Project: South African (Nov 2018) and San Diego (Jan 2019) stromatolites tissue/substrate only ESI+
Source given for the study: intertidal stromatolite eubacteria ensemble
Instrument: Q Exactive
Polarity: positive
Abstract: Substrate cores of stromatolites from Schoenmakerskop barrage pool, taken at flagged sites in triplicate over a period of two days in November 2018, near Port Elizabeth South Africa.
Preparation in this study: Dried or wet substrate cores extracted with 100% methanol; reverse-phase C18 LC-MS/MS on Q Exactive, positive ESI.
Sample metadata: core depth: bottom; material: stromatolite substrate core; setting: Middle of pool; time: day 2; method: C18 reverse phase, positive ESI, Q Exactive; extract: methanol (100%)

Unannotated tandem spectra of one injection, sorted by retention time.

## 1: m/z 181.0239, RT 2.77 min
93.0699=4,
104.9420=4,
107.0851=4,
111.9684=46,
121.1013=14,
123.0801=5,
129.9790=10,
139.9633=11,
140.0681=90,
157.9737=9,
163.1492=5,
172.0085=4,
181.0236=100

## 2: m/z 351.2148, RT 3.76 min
90.9768=4,
121.0362=2,
189.9497=2,
269.1032=3,
281.2220=2,
287.1173=12,
305.1273=11,
333.2044=7,
351.2148=100

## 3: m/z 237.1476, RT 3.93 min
79.0546=19,
91.0544=45,
93.0701=23,
105.0700=18,
107.0857=18,
117.0701=31,
123.0806=17,
131.0856=28,
135.0807=18,
141.0698=18,
145.1009=15,
157.1015=17,
159.1171=27,
173.1324=22,
183.1168=32,
201.1273=28,
219.1384=28,
237.1467=100

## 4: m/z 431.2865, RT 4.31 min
87.9612=2,
90.9768=6,
103.9504=2,
158.9635=3,
160.0348=3,
177.0613=55,
179.8278=2,
201.0614=6,
217.8754=2,
219.0720=16,
221.1703=2,
226.9508=3,
310.0091=2,
431.2860=100

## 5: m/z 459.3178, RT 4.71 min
160.0350=3,
175.0824=2,
177.0612=61,
201.0610=3,
219.0719=19,
441.3065=2,
459.3173=100

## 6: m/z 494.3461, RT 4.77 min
319.0066=3,
375.8669=3,
382.2544=2,
391.2831=25,
407.2771=100,
494.3462=53

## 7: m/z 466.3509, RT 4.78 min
363.2873=32,
379.2824=100,
466.3514=36

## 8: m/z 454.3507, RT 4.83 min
86.0887=3,
313.2719=15,
341.3499=3,
351.2879=32,
367.2825=100,
454.3506=44

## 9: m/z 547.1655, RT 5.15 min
343.2236=6,
397.1339=9,
398.1434=15,
401.1325=6,
441.1674=5,
490.1678=10,
491.1752=44,
519.1708=78,
547.1653=100

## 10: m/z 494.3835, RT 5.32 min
391.3185=31,
407.3135=100,
494.3817=34

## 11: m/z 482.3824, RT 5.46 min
87.9772=2,
310.0375=2,
379.3188=29,
395.3136=100,
482.3820=37

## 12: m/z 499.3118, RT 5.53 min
158.8454=2,
171.0508=2,
173.0301=10,
174.0138=5,
189.0605=2,
191.0405=48,
215.0396=10,
233.0508=11,
280.0307=2,
481.2986=3,
499.3123=100

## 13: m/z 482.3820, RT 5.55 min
379.3186=32,
395.3135=100,
482.3819=37

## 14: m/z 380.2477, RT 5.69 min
124.8342=3,
290.8195=3,
321.2099=57,
339.2212=100,
357.2314=54,
375.2404=6

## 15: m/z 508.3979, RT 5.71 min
405.3341=30,
421.3291=100,
508.3975=39

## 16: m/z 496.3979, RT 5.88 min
393.3336=28,
409.3289=100,
496.3976=43

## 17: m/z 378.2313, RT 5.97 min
80.0723=5,
90.9765=9,
161.1256=6,
191.1922=5,
195.9714=25,
263.9593=15,
337.2054=68,
355.2155=100,
378.2338=9

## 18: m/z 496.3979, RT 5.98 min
343.2235=3,
393.3344=30,
409.3289=100,
496.3969=40

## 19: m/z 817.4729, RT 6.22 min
146.9138=3,
188.0683=13,
226.1051=25,
325.1512=7,
373.1733=41,
383.9470=3,
467.2891=13,
610.3801=4,
666.5895=3,
797.4301=4,
817.4716=100

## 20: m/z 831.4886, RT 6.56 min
188.0681=11,
240.1210=24,
313.7497=2,
325.1525=9,
387.1888=38,
467.2854=16,
552.2704=3,
552.8273=3,
624.4022=3,
685.5665=2,
695.3328=2,
831.4873=100

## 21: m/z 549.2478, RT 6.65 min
80.0182=2,
80.0737=2,
218.8095=2,
244.0777=2,
359.4328=2,
419.1818=3,
420.2314=3,
421.2397=11,
433.2001=6,
448.2259=2,
449.2766=2,
461.1967=3,
493.2585=10,
521.2551=35,
549.2463=100

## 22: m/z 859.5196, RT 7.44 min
181.9053=5,
188.0691=9,
240.1204=17,
325.1527=10,
387.1885=32,
495.3213=11,
567.9968=6,
859.5184=100

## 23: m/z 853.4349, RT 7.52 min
77.0970=5,
134.0188=35,
210.0491=8,
220.0350=100,
232.1282=41,
333.1190=8,
377.1443=43,
383.1588=12,
391.1164=7,
395.1553=9,
475.2514=32,
564.3032=23,
610.3813=20,
699.5878=7,
763.3981=12,
785.4449=88

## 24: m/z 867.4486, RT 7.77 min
148.0345=29,
210.0499=13,
220.0347=100,
232.1286=26,
323.8622=5,
333.1193=12,
391.1612=38,
397.1752=5,
403.9188=4,
409.1713=8,
475.2550=30,
539.3122=5,
578.3181=24,
624.3990=22,
679.3061=13,
763.4002=12,
799.4617=92

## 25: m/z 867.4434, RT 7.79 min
148.0345=33,
220.0348=95,
232.1287=29,
235.8112=5,
311.1370=6,
333.1172=6,
391.1609=39,
397.1762=8,
409.1723=13,
475.2561=27,
481.2689=6,
510.2537=6,
578.3212=22,
624.3935=21,
657.3290=6,
679.3083=17,
763.3991=10,
799.4606=100

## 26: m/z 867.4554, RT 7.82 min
148.0247=5,
148.0342=32,
210.0505=12,
220.0345=100,
232.1282=30,
281.7982=6,
311.1378=12,
333.1182=8,
391.1613=34,
397.1752=8,
409.1726=8,
475.2551=29,
510.2560=8,
578.3184=22,
624.3959=31,
679.3088=15,
763.3969=7,
799.4617=95

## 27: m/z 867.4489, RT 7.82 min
148.0343=30,
210.0497=9,
220.0346=100,
232.1292=22,
245.9251=6,
333.1176=9,
391.1625=30,
397.1718=7,
409.1704=7,
475.2542=24,
510.2559=8,
563.2069=6,
578.3149=28,
624.3970=18,
679.3057=11,
705.9445=6,
763.4000=7,
799.4592=69

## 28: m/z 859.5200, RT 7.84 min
91.0424=2,
127.9063=2,
188.0688=7,
205.1253=2,
239.1615=3,
325.1529=7,
352.2454=9,
383.1943=10,
401.2036=2,
499.3132=20,
633.3517=2,
859.5190=100

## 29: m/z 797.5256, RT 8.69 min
78.0221=5,
114.9285=5,
180.0870=6,
195.0032=5,
208.0915=5,
208.8451=5,
450.9403=5,
467.3109=11,
467.9265=5,
507.3063=7,
525.3113=17,
610.8473=5,
797.5260=100

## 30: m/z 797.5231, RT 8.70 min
81.8949=5,
125.9087=5,
176.1070=5,
202.0691=7,
363.2611=7,
386.4326=7,
417.7205=7,
467.3109=11,
525.3149=14,
797.5262=100

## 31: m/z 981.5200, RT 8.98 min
292.8237=4,
545.2018=5,
567.1862=100,
585.1959=9,
589.1932=22,
621.2227=9,
629.1924=6,
642.7128=5,
643.2027=11,
661.2104=22,
671.1929=44,
703.2198=51,
737.4872=7,
924.7894=5

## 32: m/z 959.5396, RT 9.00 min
426.2016=4,
443.2056=4,
444.2137=23,
507.2245=6,
520.2036=4,
545.2020=3,
563.2143=19,
565.1882=5,
576.2072=3,
579.2076=10,
581.2295=3,
589.1931=38,
595.2406=3,
607.2034=75,
621.2194=21,
639.2306=100,
649.2275=5,
681.2422=23

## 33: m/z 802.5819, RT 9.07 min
114.1096=7,
158.1234=8,
184.0738=10,
238.8331=7,
342.7291=7,
347.2216=30,
499.2993=6,
561.4143=10,
699.5255=8,
715.5102=100,
736.3772=9,
802.5858=19

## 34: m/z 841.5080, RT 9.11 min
188.0679=8,
275.9529=6,
383.1578=16,
421.1947=7,
508.1502=8,
533.2828=7,
567.1346=39,
568.1409=43,
643.3148=8,
675.0941=6,
773.5217=9,
841.5078=100

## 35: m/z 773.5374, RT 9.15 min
88.0397=8,
95.0857=7,
97.1011=6,
123.1165=5,
129.0411=5,
134.0451=11,
180.0293=9,
198.0394=5,
265.2167=12,
275.2028=6,
282.2434=6,
426.2443=5,
493.2835=5,
511.2979=15,
526.7445=5,
530.6958=5,
755.5405=12,
773.5294=100

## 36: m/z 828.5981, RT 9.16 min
75.0709=4,
86.0069=5,
90.9393=5,
127.0812=5,
143.8671=5,
178.1081=5,
224.8327=6,
311.6718=6,
347.2195=39,
459.2739=7,
570.7318=7,
587.4319=6,
678.3223=7,
741.5273=100,
828.5874=16

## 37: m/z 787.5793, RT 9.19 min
81.0699=3,
84.0448=3,
86.0966=12,
100.0394=4,
125.0003=5,
128.9268=3,
164.0563=3,
184.0736=100,
185.0769=15,
248.2379=3,
259.2061=2,
266.2479=4,
276.2318=9,
312.2896=4,
422.2560=5,
439.2821=4,
751.5432=5,
769.5615=3

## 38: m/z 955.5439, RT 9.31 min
484.1383=2,
513.1773=58,
522.1918=2,
523.1574=43,
550.1847=3,
551.1949=5,
555.1876=100,
567.1894=4,
572.1002=3,
572.1910=53,
573.1994=6,
583.2120=3,
595.1819=5,
609.1975=6,
627.2092=85,
645.2202=48,
677.2449=11,
955.5427=2

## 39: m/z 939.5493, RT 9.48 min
91.0769=3,
177.0062=3,
181.9339=3,
281.2662=3,
350.9612=4,
497.1807=16,
524.1658=5,
556.1960=100,
569.2018=14,
629.2247=77,
844.7775=4

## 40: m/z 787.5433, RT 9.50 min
106.0520=1,
184.0733=13,
185.0755=2,
202.0693=3,
210.2056=1,
259.0913=2,
269.0737=2,
269.7464=1,
295.2614=1,
467.3113=3,
507.3104=2,
525.3154=13,
700.5641=2,
769.5430=1,
781.9373=1,
787.5444=100

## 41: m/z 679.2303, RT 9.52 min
91.8703=6,
142.1677=4,
281.0605=4,
316.2608=4,
521.3990=6,
611.2261=5,
619.2089=11,
679.2310=100

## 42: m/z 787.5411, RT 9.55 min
86.0967=6,
184.0736=43,
185.0765=6,
333.1096=5,
525.3140=18,
787.5430=100

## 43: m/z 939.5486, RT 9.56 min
497.1816=16,
524.1713=3,
556.1957=100,
569.2025=8,
587.2153=3,
597.2017=2,
629.2249=70

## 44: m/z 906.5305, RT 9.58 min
121.1020=2,
135.1169=2,
311.2582=24,
410.9282=2,
495.1919=13,
496.2025=3,
540.1902=3,
547.4741=10,
596.2075=3,
628.2410=100

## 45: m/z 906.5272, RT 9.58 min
81.0698=2,
90.8933=2,
95.0861=3,
311.2584=27,
495.1913=14,
496.1939=3,
537.0728=2,
547.4737=9,
628.2413=100

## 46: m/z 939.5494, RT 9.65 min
497.1836=16,
556.1957=100,
569.2057=7,
574.2142=2,
587.2142=3,
629.2251=60,
661.2516=4

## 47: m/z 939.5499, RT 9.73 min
145.1234=4,
497.1815=13,
556.1951=100,
569.2053=4,
629.2247=57,
709.5656=4,
727.4312=4,
780.6771=4,
834.3372=4

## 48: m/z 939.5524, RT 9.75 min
178.9447=4,
301.9281=4,
451.7761=4,
497.1805=12,
556.1949=100,
629.2250=66

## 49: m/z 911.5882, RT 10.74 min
102.8636=5,
188.0676=8,
289.1246=5,
311.1365=18,
397.1724=16,
483.8446=6,
510.2581=6,
530.3250=6,
586.1511=5,
630.2729=5,
657.3269=10,
898.5242=5,
911.5892=100

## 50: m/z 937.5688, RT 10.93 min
282.1354=3,
297.1604=6,
298.1678=3,
456.2179=2,
513.2463=2,
529.2478=15,
544.2316=9,
557.2401=12,
585.2358=8,
589.2642=7,
601.2291=3,
602.2395=3,
617.2606=100,
895.5560=14

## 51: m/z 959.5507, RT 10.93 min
281.1631=5,
502.2030=11,
503.2011=5,
517.2191=6,
523.2375=5,
527.2068=6,
544.2082=5,
545.2156=90,
548.2043=6,
563.2258=18,
577.2408=8,
587.2261=6,
589.2071=7,
599.2504=21,
605.2382=12,
649.2267=23,
681.2537=61,
959.5507=100

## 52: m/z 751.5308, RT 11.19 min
158.9943=4,
323.8321=5,
495.2919=15,
497.3083=14,
672.7102=5,
751.5319=100

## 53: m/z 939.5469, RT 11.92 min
210.9523=3,
469.1859=13,
486.3835=4,
501.2135=12,
523.1968=9,
524.1993=9,
541.2088=14,
542.2128=19,
573.2379=16,
574.2425=100,
601.2272=8,
629.2268=10,
633.2545=5,
660.2412=13,
661.2466=24,
739.6395=4,
852.5433=6,
891.1556=5

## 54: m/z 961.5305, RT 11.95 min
172.2111=6,
330.7025=10,
525.2102=6,
547.2010=9,
553.0553=6,
579.2202=54,
595.2159=100,
630.6757=7,
682.2249=92

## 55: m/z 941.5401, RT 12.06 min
137.1346=4,
378.6840=4,
432.7725=4,
466.4998=5,
527.2048=100,
559.2280=14,
572.5305=5,
575.2456=5,
581.2402=31,
631.2185=7,
663.2409=9,
859.5331=7,
881.5164=7,
941.5367=15

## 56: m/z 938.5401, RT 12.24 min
469.1884=4,
513.1770=12,
525.2136=29,
527.1938=4,
555.1879=18,
586.2058=3,
601.2297=100,
628.2172=6,
660.2411=6,
879.5269=4

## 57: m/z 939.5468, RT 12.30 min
121.1125=3,
513.1792=10,
514.1777=10,
525.2126=21,
526.2165=24,
528.1959=4,
543.2261=4,
555.1888=10,
556.1895=18,
574.2427=8,
581.2284=4,
586.2065=4,
601.2302=57,
602.2316=100,
629.2267=32,
661.2498=10,
880.5276=5

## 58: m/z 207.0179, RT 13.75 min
115.9641=100,
116.9719=5,
133.9747=21,
148.0870=3,
156.9907=5,
165.1136=4,
165.9910=8,
184.0016=12,
190.0970=2
